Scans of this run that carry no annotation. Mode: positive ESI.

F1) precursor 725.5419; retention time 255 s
m/z (Th), I
137.0131, 9
139.0284, 4
153.0081, 11
155.0237, 32
157.0196, 5
171.0183, 100
172.0177, 9
173.0147, 8
189.0278, 5
251.1513, 14
267.1460, 5
363.2765, 26
364.2788, 5

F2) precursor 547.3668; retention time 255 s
m/z (Th), I
95.0213, 11
143.0566, 11
171.0187, 26
194.9990, 20
197.0148, 67
198.0170, 26
213.0110, 71
214.0105, 16
214.9909, 16
215.0253, 10
229.0049, 75
230.0050, 14
231.0195, 41
232.0135, 12
233.0041, 20
247.0147, 100
248.0159, 18
249.0040, 12
298.3503, 12
309.1383, 10
545.3052, 15
545.3683, 11

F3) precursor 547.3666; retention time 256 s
m/z (Th), I
81.0769, 11
95.0211, 11
171.0151, 14
173.0218, 8
195.0006, 13
197.0154, 87
198.0133, 10
213.0104, 93
214.0100, 22
214.9874, 10
215.0227, 10
229.0041, 99
230.0057, 9
231.0198, 45
232.0196, 10
233.0018, 17
247.0138, 100
248.0167, 16
249.0141, 13
298.3477, 9
309.1358, 15
545.3629, 17

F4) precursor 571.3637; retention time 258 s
m/z (Th), I
81.0759, 5
91.0597, 3
109.1063, 4
119.0894, 6
131.0930, 3
171.0169, 4
173.0154, 4
197.0128, 6
213.0099, 7
214.9865, 3
215.0098, 5
216.9894, 3
227.0238, 3
229.0045, 7
231.0039, 9
233.0087, 3
247.0129, 7
249.0216, 3
251.0011, 3
327.0949, 3
569.3508, 11
571.3645, 100

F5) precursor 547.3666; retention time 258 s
m/z (Th), I
79.0606, 9
171.0175, 20
194.9980, 16
197.0146, 83
198.0159, 11
210.9960, 12
213.0103, 73
214.0106, 9
214.9941, 17
215.0231, 12
229.0045, 100
230.0023, 14
231.0184, 34
232.9991, 16
234.9970, 11
247.0147, 93
248.0139, 16
298.3462, 10
309.1367, 15
529.3561, 15
545.2910, 8
545.3511, 14

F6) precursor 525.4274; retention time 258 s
m/z (Th), I
129.0541, 8
155.0221, 12
169.0279, 9
171.0166, 27
171.0431, 10
197.0149, 19
211.0748, 9
213.0101, 13
229.0007, 13
231.0173, 11
247.0165, 13
255.1376, 12
271.1296, 13
281.1513, 10
439.3195, 11
507.4176, 100
508.4250, 40
509.3937, 23
510.4084, 11
522.5990, 21
523.5955, 11
525.4262, 57

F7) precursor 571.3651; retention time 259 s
m/z (Th), I
81.0769, 5
83.0968, 3
107.0909, 4
109.1064, 4
139.0780, 3
171.0154, 6
184.0769, 6
197.0223, 3
198.0163, 4
199.0129, 8
213.0094, 12
215.0079, 6
216.0226, 4
229.0025, 6
230.0093, 4
231.0090, 4
231.0186, 5
247.0151, 6
254.9751, 3
569.3466, 16
569.4186, 3
571.3660, 100

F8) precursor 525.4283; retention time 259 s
m/z (Th), I
155.0237, 9
157.0024, 8
169.0284, 5
171.0171, 25
171.0447, 8
172.0166, 6
186.0304, 9
197.0125, 7
213.0124, 10
229.0041, 11
247.0147, 10
255.1377, 7
271.1327, 14
281.1552, 5
439.3250, 6
507.4154, 100
508.4176, 29
509.3972, 13
510.4009, 8
522.5988, 12
523.6005, 6
525.4262, 48

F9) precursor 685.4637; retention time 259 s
m/z (Th), I
81.0773, 9
83.0941, 19
91.0612, 9
93.0784, 8
95.0927, 12
97.1062, 6
109.1030, 9
117.0989, 7
121.1046, 7
125.0019, 7
153.0179, 6
184.0787, 16
259.0008, 8
331.1925, 18
333.2072, 23
339.2881, 15
349.1944, 7
375.2505, 8
387.2130, 7
389.2470, 7
683.4530, 52
685.4641, 100

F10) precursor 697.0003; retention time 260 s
m/z (Th), I
83.0932, 56
86.1057, 21
95.0917, 46
109.1065, 30
121.1065, 37
161.1010, 17
172.0800, 22
173.1361, 52
175.1402, 27
184.0785, 100
213.0071, 28
233.1726, 33
247.0132, 22
353.2270, 17
382.4010, 26
429.2769, 27
447.2842, 32
693.5159, 38
694.4542, 19
694.5392, 38
695.4402, 20
695.4938, 21

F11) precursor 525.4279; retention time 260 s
m/z (Th), I
129.0526, 5
155.0244, 15
169.0285, 9
171.0179, 47
171.0429, 13
184.0513, 8
187.0381, 8
197.0129, 8
213.0090, 12
229.0052, 10
247.0112, 14
255.1371, 19
271.1328, 18
281.1495, 6
423.3216, 9
439.3156, 11
507.4165, 100
508.4185, 36
509.3948, 22
510.4049, 6
522.5972, 12
525.4276, 40

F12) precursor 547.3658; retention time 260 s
m/z (Th), I
171.0175, 23
179.0044, 13
194.9986, 19
197.0149, 67
198.0143, 14
198.9962, 9
199.0113, 9
213.0099, 78
214.0082, 17
215.0002, 13
229.0049, 75
230.0062, 12
231.0162, 36
233.0001, 9
234.9942, 8
247.0148, 100
248.0154, 20
249.0082, 17
298.3511, 11
309.1434, 8
421.2665, 8
545.3704, 16

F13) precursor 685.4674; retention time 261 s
m/z (Th), I
79.0608, 13
81.0758, 23
86.1054, 17
91.0601, 11
93.0785, 11
95.0906, 15
107.0916, 12
125.0055, 19
171.0191, 18
184.0772, 51
227.1347, 10
241.1960, 12
254.9612, 11
255.0082, 11
269.0115, 11
274.9856, 12
331.1934, 17
333.1992, 21
339.2918, 24
682.4410, 10
683.4425, 37
685.4634, 100

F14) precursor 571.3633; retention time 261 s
m/z (Th), I
81.0404, 2
81.0815, 2
93.0739, 2
109.1072, 2
155.0229, 3
171.0186, 2
173.0151, 3
184.0794, 5
197.0157, 5
213.0097, 4
216.9983, 2
230.0102, 2
231.0142, 5
247.0162, 4
248.0161, 2
249.0163, 2
249.1037, 3
338.3391, 2
371.2271, 2
569.3499, 13
569.4271, 5
571.3656, 100

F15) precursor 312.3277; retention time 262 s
m/z (Th), I
79.0617, 8
84.9628, 10
91.0572, 7
97.0860, 7
107.0728, 7
107.0897, 9
118.0372, 7
136.0270, 6
137.0167, 9
145.9960, 10
153.0110, 12
155.0034, 11
161.9887, 7
170.9897, 8
187.1232, 8
189.0376, 8
190.9707, 7
202.0601, 12
249.0072, 9
297.0003, 7
299.2034, 7
312.3278, 100

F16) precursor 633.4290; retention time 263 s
m/z (Th), I
81.0754, 24
91.0616, 15
95.0928, 25
171.0448, 20
184.0784, 23
197.0133, 45
199.0081, 19
213.0108, 46
229.0040, 27
230.9999, 16
247.0149, 100
258.0274, 17
276.9734, 18
395.2929, 79
396.2946, 43
397.2914, 16
443.2896, 29
444.2955, 27
631.3389, 17
631.4312, 22
631.4568, 23
633.4325, 82

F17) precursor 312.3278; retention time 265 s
m/z (Th), I
79.0586, 11
83.0911, 5
85.1049, 5
91.0649, 5
114.0229, 5
134.9964, 5
141.9996, 6
145.9948, 6
146.0972, 6
151.1186, 5
156.0810, 5
162.0078, 12
171.0876, 7
177.1910, 5
197.0251, 4
230.0826, 5
232.9949, 5
247.0065, 4
256.2792, 4
271.1690, 5
303.6839, 6
312.3284, 100

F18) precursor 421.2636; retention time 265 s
m/z (Th), I
81.0764, 9
91.0619, 14
95.0918, 9
162.0082, 9
169.0381, 14
171.0367, 9
197.0149, 74
198.9713, 9
211.0326, 35
213.0101, 82
215.0086, 20
216.0106, 10
227.0219, 16
229.0038, 80
231.0190, 35
232.9984, 27
234.9911, 10
247.0146, 100
248.0145, 25
248.9904, 16
338.3431, 14
382.4027, 10

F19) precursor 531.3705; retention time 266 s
m/z (Th), I
179.0017, 10
194.9997, 20
197.0153, 85
198.0129, 11
199.0117, 11
210.9949, 17
213.0096, 79
214.0099, 18
214.9888, 18
215.0250, 8
229.0050, 86
230.0037, 9
231.0197, 39
232.0196, 6
232.9994, 24
247.0154, 100
248.0158, 12
248.9950, 10
309.1391, 14
421.2646, 9
529.3132, 7
531.3710, 10

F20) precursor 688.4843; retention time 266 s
m/z (Th), I
77.0675, 10
81.0404, 11
81.0775, 24
91.0623, 13
93.0755, 11
97.1084, 18
117.0992, 11
121.1086, 11
155.0715, 12
184.0776, 14
240.9884, 15
254.9987, 11
269.0143, 13
274.9883, 15
327.1940, 10
333.2043, 12
341.3056, 12
349.1965, 11
382.4112, 13
389.2488, 10
685.4657, 100
686.4672, 31

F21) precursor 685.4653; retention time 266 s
m/z (Th), I
79.0616, 22
81.0766, 37
83.0922, 53
86.1033, 24
87.0486, 16
91.0575, 14
95.0937, 21
97.1075, 16
167.0374, 13
175.1352, 19
184.0813, 26
231.0168, 24
240.9847, 15
254.9633, 15
270.0262, 14
274.9955, 19
327.1902, 13
331.2101, 15
339.2956, 14
351.2261, 16
683.4487, 43
685.4625, 100

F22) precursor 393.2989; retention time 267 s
m/z (Th), I
86.0656, 4
117.0739, 4
133.8892, 4
149.0285, 26
155.0216, 8
157.0148, 6
158.9968, 4
159.0179, 26
160.0148, 11
171.0178, 6
175.0115, 12
176.0177, 4
177.0467, 4
184.0539, 5
193.0198, 5
214.0031, 4
247.0119, 9
300.2919, 5
352.3947, 4
354.3659, 7
359.1919, 4
393.2966, 100

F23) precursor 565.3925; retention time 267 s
m/z (Th), I
171.0209, 18
179.0055, 14
194.9977, 13
197.0156, 79
198.9942, 14
201.0069, 10
210.9971, 13
213.0102, 95
214.0088, 29
214.9840, 21
229.0048, 89
230.0051, 12
230.9840, 10
231.0187, 47
232.9998, 46
234.9972, 15
247.0139, 100
248.0135, 14
248.9960, 14
309.1399, 10
563.3858, 13
565.3882, 13

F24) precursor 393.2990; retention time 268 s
m/z (Th), I
75.9783, 2
109.1082, 2
121.0357, 3
149.0281, 19
150.0350, 3
159.0172, 8
161.0152, 2
167.0380, 4
171.0208, 2
171.0426, 2
173.0338, 2
175.0085, 7
178.0253, 2
194.9992, 2
210.9866, 3
213.0091, 3
214.9864, 2
215.0242, 2
232.9960, 2
281.1784, 5
391.2085, 2
393.2981, 100

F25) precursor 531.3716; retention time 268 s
m/z (Th), I
169.0375, 7
171.0180, 5
179.0049, 5
194.9990, 9
197.0151, 75
198.0147, 14
198.9958, 8
210.9934, 13
213.0095, 85
214.0109, 14
214.9932, 14
215.0111, 15
217.0074, 4
229.0042, 88
230.0055, 12
231.0198, 44
232.9995, 20
247.0139, 100
248.0141, 14
248.9992, 9
249.0096, 10
309.1379, 11

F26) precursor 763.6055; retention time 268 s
m/z (Th), I
79.0620, 6
81.0770, 8
86.1025, 16
93.0747, 10
95.0926, 9
109.1076, 8
125.0089, 6
133.1051, 4
184.0777, 47
197.0174, 7
199.0113, 4
264.2723, 4
382.4063, 81
383.4072, 17
385.2358, 7
393.2982, 100
394.3064, 18
395.2944, 7
396.2963, 8
397.2906, 9
761.4948, 4
761.5670, 9

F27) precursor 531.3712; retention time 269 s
m/z (Th), I
171.0198, 7
179.0047, 7
194.9982, 17
195.9995, 5
197.0156, 77
198.0178, 14
199.0001, 6
199.0143, 8
210.9950, 10
213.0103, 77
214.0113, 17
214.9920, 10
215.0267, 13
217.0054, 9
229.0050, 76
230.0045, 12
231.0190, 35
232.9966, 12
247.0153, 100
248.0150, 15
249.0136, 12
309.1404, 9

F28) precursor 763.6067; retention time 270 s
m/z (Th), I
81.0780, 5
86.1031, 5
125.0040, 6
184.0768, 20
382.4052, 49
383.4091, 12
393.2993, 100
394.3047, 21
395.2919, 6
760.5089, 4
761.5504, 4

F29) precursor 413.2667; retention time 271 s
m/z (Th), I
87.0158, 13
91.0695, 16
98.9929, 13
109.1058, 17
125.0647, 16
132.9863, 13
141.0037, 29
157.0252, 26
171.0188, 51
171.9949, 13
173.0130, 28
189.0189, 23
197.0156, 21
209.0530, 27
213.0514, 14
247.0308, 19
301.1401, 51
392.0878, 14
395.3739, 13
410.4337, 28
411.4366, 26
413.2657, 100

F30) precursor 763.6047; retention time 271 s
m/z (Th), I
77.0452, 4
81.0758, 9
91.0615, 6
93.0762, 5
95.0921, 8
109.1067, 6
184.0763, 35
217.0182, 5
254.9989, 5
382.4067, 100
383.4082, 33
384.4182, 4
393.2996, 93
394.3011, 22
395.2928, 6
396.2982, 4
397.2890, 6
413.2741, 4
760.5118, 5
761.5153, 5
761.5651, 5

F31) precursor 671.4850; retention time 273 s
m/z (Th), I
77.0478, 10
79.0613, 25
81.0773, 42
83.0915, 27
91.0594, 16
93.0772, 24
95.0910, 34
107.0911, 10
109.1071, 28
121.1073, 12
123.1230, 9
184.0792, 20
197.0143, 15
213.0081, 9
247.0161, 13
333.2087, 19
335.2224, 15
337.2377, 14
375.2552, 16
668.4622, 23
669.4672, 88
671.4836, 100

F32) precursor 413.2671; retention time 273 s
m/z (Th), I
91.0624, 9
95.0929, 24
143.0145, 8
155.0188, 8
169.0381, 12
171.0186, 22
173.0134, 14
187.0478, 14
189.0241, 14
209.0554, 48
211.0681, 21
215.1915, 9
267.1811, 7
272.9955, 7
283.1738, 9
285.1608, 7
299.1339, 8
301.1371, 9
366.3814, 10
411.3436, 9
411.4424, 31
413.2667, 100

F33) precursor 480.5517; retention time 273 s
m/z (Th), I
81.0751, 2
85.1070, 3
87.0503, 2
91.0614, 6
105.0782, 3
137.1357, 1
143.1666, 1
145.0931, 2
162.0330, 2
173.0130, 2
181.0030, 1
197.0179, 2
199.1089, 1
213.0104, 2
231.0179, 2
247.0131, 1
254.9704, 3
256.3024, 12
256.9666, 2
257.3029, 1
272.9838, 2
480.5506, 100

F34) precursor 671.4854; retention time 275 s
m/z (Th), I
79.0607, 5
81.0773, 11
83.0940, 10
93.0775, 6
95.0910, 26
105.0772, 5
109.1070, 12
125.0054, 10
184.0760, 14
213.0128, 8
235.1361, 7
247.0182, 5
317.2062, 6
331.1887, 6
333.2038, 14
335.2198, 7
339.2962, 7
375.2506, 9
668.4547, 12
669.4710, 39
669.9464, 8
671.4842, 100

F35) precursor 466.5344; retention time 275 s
m/z (Th), I
79.0620, 5
81.0781, 5
95.0914, 4
100.0829, 6
171.0202, 12
173.0266, 4
197.0162, 7
198.0160, 4
225.0466, 6
226.0414, 4
227.0271, 10
229.0066, 6
231.0179, 4
233.0175, 5
234.9870, 4
242.2866, 7
247.0129, 5
248.0095, 4
250.9880, 4
254.2484, 9
359.2394, 5
466.5343, 100

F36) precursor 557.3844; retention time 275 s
m/z (Th), I
91.0634, 16
182.9996, 16
195.0009, 17
197.0159, 100
198.0152, 11
198.9967, 31
213.0103, 79
214.0101, 21
214.9915, 46
217.0036, 35
225.0468, 25
229.0050, 90
230.0034, 17
231.0199, 39
232.9987, 76
247.0145, 83
248.0170, 19
249.0119, 14
295.1214, 19
299.0632, 11
517.3960, 29
518.3959, 17

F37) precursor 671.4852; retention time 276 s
m/z (Th), I
81.0761, 10
83.0939, 7
86.1046, 6
87.0509, 14
93.0757, 7
95.0924, 9
107.0908, 7
109.1060, 8
123.1200, 7
184.0797, 14
197.0149, 7
247.0118, 7
269.0249, 8
319.2188, 6
333.2049, 8
335.2213, 10
337.2749, 7
339.2935, 7
375.2573, 7
668.4618, 9
669.4721, 46
671.4879, 100

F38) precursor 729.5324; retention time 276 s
m/z (Th), I
95.0915, 11
139.0087, 19
141.0217, 13
153.0082, 18
155.0230, 30
157.0190, 99
158.0207, 14
171.0184, 89
173.0145, 100
174.0148, 13
175.0284, 20
181.0535, 10
184.0760, 25
191.0276, 16
199.0108, 17
201.0257, 11
217.0193, 12
253.1496, 28
271.1582, 19
363.2812, 13
727.4950, 34
727.9872, 12

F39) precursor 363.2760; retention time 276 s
m/z (Th), I
75.0332, 4
93.0429, 7
121.0189, 7
137.0137, 8
139.0310, 5
149.0284, 4
153.0080, 15
155.0238, 45
156.0228, 6
157.0038, 13
171.0176, 100
172.0174, 11
173.0131, 11
189.0280, 6

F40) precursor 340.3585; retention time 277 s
m/z (Th), I
79.0614, 8
81.0762, 11
83.0941, 14
86.0646, 8
88.0832, 15
97.1086, 6
102.0965, 13
102.9728, 5
121.1088, 8
123.1230, 6
130.1270, 7
131.0077, 6
132.9995, 7
149.1401, 7
151.0081, 6
155.0168, 7
160.0090, 5
227.0233, 8
247.0161, 6
303.3111, 9
338.3454, 30
340.3595, 100

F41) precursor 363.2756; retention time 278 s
m/z (Th), I
93.0439, 10
121.0199, 6
137.0150, 11
139.0279, 5
153.0083, 20
155.0231, 47
157.0033, 15
171.0175, 100
172.0183, 13
173.0160, 14

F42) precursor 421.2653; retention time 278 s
m/z (Th), I
155.0211, 11
169.0373, 22
170.0397, 8
171.0081, 8
194.9969, 18
197.0158, 81
198.0163, 14
211.0289, 36
213.0098, 91
214.0056, 18
215.0008, 21
227.0232, 27
229.0062, 90
231.0021, 22
231.0222, 32
232.0199, 13
233.0014, 14
247.0160, 100
248.0143, 20
249.0104, 16
382.4061, 24
419.2801, 8

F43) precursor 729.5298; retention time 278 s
m/z (Th), I
123.0140, 9
139.0098, 20
141.0243, 15
155.0235, 15
157.0193, 100
158.0206, 16
159.0334, 15
171.0188, 49
172.0191, 8
173.0145, 90
174.0153, 15
175.0276, 33
184.0771, 11
191.0239, 30
199.0114, 12
201.0253, 14
253.1472, 23
271.1578, 13
363.2753, 9
365.2721, 15
727.4908, 11
727.9954, 13

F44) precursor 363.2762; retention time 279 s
m/z (Th), I
75.0321, 6
93.0434, 15
121.0195, 14
137.0132, 13
149.0302, 9
153.0086, 21
155.0226, 43
156.0214, 7
157.0025, 12
157.0180, 7
171.0188, 100
172.0198, 13
173.0132, 9
189.0293, 6

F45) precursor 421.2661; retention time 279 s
m/z (Th), I
149.0253, 7
169.0391, 16
195.0013, 11
197.0137, 100
198.0133, 10
211.0307, 38
212.0317, 13
213.0091, 49
214.9871, 13
216.9946, 8
227.0257, 46
229.0036, 62
230.0010, 8
231.0190, 36
232.9993, 18
234.9941, 16
247.0140, 91
248.0172, 26
249.0158, 11
309.1352, 11
382.4019, 11
419.2800, 16

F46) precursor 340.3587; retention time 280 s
m/z (Th), I
82.0814, 3
83.0909, 13
85.1091, 3
86.0694, 3
88.0828, 6
107.0931, 3
114.1398, 3
116.9877, 3
126.1048, 3
157.1121, 4
167.0692, 3
177.1297, 2
211.0325, 3
214.9896, 3
226.9679, 3
264.1195, 3
272.2065, 4
284.2950, 4
296.1577, 3
297.3364, 4
338.3461, 16
340.3596, 100

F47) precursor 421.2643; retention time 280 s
m/z (Th), I
91.0622, 9
169.0400, 13
179.0043, 9
195.0006, 20
197.0155, 50
210.9914, 14
211.0315, 43
213.0105, 75
214.0112, 13
215.0112, 14
216.9862, 11
227.0228, 39
229.0052, 92
230.0052, 9
231.0213, 45
232.0236, 11
232.9982, 15
247.0141, 100
248.0159, 14
249.0105, 25
309.1338, 9
382.4024, 15

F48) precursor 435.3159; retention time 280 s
m/z (Th), I
91.0639, 70
109.0752, 13
121.1058, 8
155.0126, 6
157.0264, 10
169.0380, 30
170.0398, 7
193.0567, 9
209.0525, 100
210.0547, 18
211.0341, 15
211.0669, 28
212.0280, 11
213.0209, 12
226.0487, 8
227.0298, 18
227.0601, 6
228.0216, 5
229.0276, 15
247.0151, 11
321.1740, 8
393.2959, 6

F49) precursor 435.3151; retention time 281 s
m/z (Th), I
75.0527, 9
91.0635, 84
92.0637, 12
98.9889, 13
109.0721, 11
153.0289, 8
155.0045, 7
157.0207, 12
169.0363, 14
209.0512, 100
210.0531, 35
211.0284, 18
211.0674, 16
217.0021, 17
225.0508, 13
226.0432, 16
227.0269, 14
229.0163, 21
247.0173, 7
321.1753, 17
393.3003, 11
432.3927, 8

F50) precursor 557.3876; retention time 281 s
m/z (Th), I
182.9993, 10
194.9987, 12
197.0145, 100
198.0154, 15
198.9966, 45
213.0103, 79
214.0090, 13
214.9887, 46
215.0222, 14
217.0049, 31
225.0429, 10
229.0050, 73
230.0070, 15
231.0202, 36
233.0004, 50
234.9967, 15
247.0145, 89
248.0161, 12
249.0117, 13
295.1234, 18
309.1375, 13
517.3934, 44

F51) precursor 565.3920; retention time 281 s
m/z (Th), I
81.0780, 9
91.0609, 9
171.0173, 17
180.9872, 9
197.0167, 82
198.0157, 17
198.9947, 21
210.9951, 10
213.0092, 72
214.0074, 15
214.9915, 25
215.0237, 13
217.0027, 19
229.0038, 100
230.0031, 14
231.0191, 36
232.9999, 34
247.0150, 83
248.0167, 21
249.0091, 10
309.1425, 10
565.3838, 13

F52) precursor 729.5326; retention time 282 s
m/z (Th), I
139.0086, 14
140.0072, 8
141.0248, 10
155.0031, 17
155.0230, 14
157.0189, 100
159.0175, 15
171.0200, 38
173.0137, 86
175.0283, 22
181.0551, 9
184.0778, 21
191.0233, 15
199.0105, 12
251.1485, 10
253.1477, 24
254.1488, 11
271.1571, 18
363.2710, 10
365.2724, 9
382.4067, 7
727.4832, 13

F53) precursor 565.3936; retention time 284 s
m/z (Th), I
91.0605, 12
171.0201, 13
179.0056, 6
194.9991, 17
197.0159, 80
198.0131, 16
198.9952, 13
210.9952, 10
213.0099, 72
214.0103, 12
214.9893, 27
215.9898, 7
217.0038, 12
229.0044, 62
230.0042, 16
231.0193, 53
232.9987, 32
233.9966, 6
247.0146, 100
248.0141, 12
249.0117, 6
309.1360, 12

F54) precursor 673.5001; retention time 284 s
m/z (Th), I
81.0780, 15
83.0922, 8
84.0968, 7
91.0621, 11
93.0763, 9
95.0912, 18
107.0922, 7
109.1100, 6
213.0149, 7
254.9993, 8
257.0218, 8
269.0201, 12
270.9950, 8
333.2055, 20
335.2171, 10
336.2302, 11
337.2328, 9
339.2334, 11
339.2917, 15
670.4717, 33
671.4875, 100
673.4987, 99

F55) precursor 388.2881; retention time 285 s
m/z (Th), I
75.0324, 5
77.0498, 8
93.0428, 7
121.0002, 5
121.0191, 7
123.0133, 13
137.0162, 5
139.0087, 24
141.0244, 11
149.0264, 4
155.0029, 19
155.0238, 21
157.0192, 100
158.0198, 12
159.0349, 15
171.0180, 38
173.0147, 88
174.0121, 5
175.0290, 21
181.0555, 6
191.0239, 19
253.1493, 5

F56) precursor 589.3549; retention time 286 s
m/z (Th), I
95.0902, 8
213.0092, 12
217.0011, 11
229.0071, 9
231.0193, 16
232.9998, 9
248.0178, 12
254.9669, 10
283.1666, 14
395.2945, 58
396.2934, 100
397.2944, 35
398.2910, 8
473.2839, 10
568.4233, 10
571.3979, 14
586.3518, 11
586.4327, 19
587.3518, 94
587.4273, 27
587.4986, 11
589.3557, 51

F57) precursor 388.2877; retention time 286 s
m/z (Th), I
75.0340, 6
77.0486, 8
93.0441, 9
120.9992, 5
123.0124, 6
137.0132, 6
139.0092, 24
141.0243, 16
149.0268, 7
153.0078, 5
155.0023, 8
155.0243, 13
157.0185, 100
158.0193, 11
159.0342, 13
171.0172, 38
172.0182, 6
173.0148, 84
174.0132, 7
175.0296, 30
191.0234, 10
253.1500, 5

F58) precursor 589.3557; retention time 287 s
m/z (Th), I
129.0583, 13
171.0161, 11
197.0144, 20
213.0080, 23
229.0032, 10
233.0042, 16
245.0243, 11
247.0152, 24
255.0004, 12
283.1686, 20
284.1685, 11
395.2910, 98
396.2932, 88
397.2896, 41
473.2885, 15
570.4024, 13
571.3971, 13
586.3481, 23
586.4375, 21
587.3533, 100
587.4251, 28
589.3576, 74

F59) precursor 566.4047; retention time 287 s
m/z (Th), I
171.0184, 12
194.9996, 18
196.9787, 12
197.0153, 78
198.0171, 8
198.9943, 21
210.9950, 10
213.0100, 80
214.0104, 15
214.9906, 20
215.0235, 12
217.0030, 20
229.0040, 90
230.0021, 12
231.0202, 33
232.9993, 37
247.0142, 100
248.0155, 19
249.0070, 16
309.1365, 11
421.2616, 9
531.3682, 14

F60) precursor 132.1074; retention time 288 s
m/z (Th), I
79.0600, 12
86.1026, 100
90.0512, 10
97.0178, 13
98.0128, 15
106.0196, 24
107.0227, 19
107.1114, 5
115.9685, 8
117.1073, 11
118.9730, 26
121.9696, 18

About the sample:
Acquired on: impact
Run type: blank
Method: aqueous extract, LC-MS positive
Title: Leishmania major ear infection Apr 2017
Keywords: cutaneous leishmaniasis, ear
MassIVE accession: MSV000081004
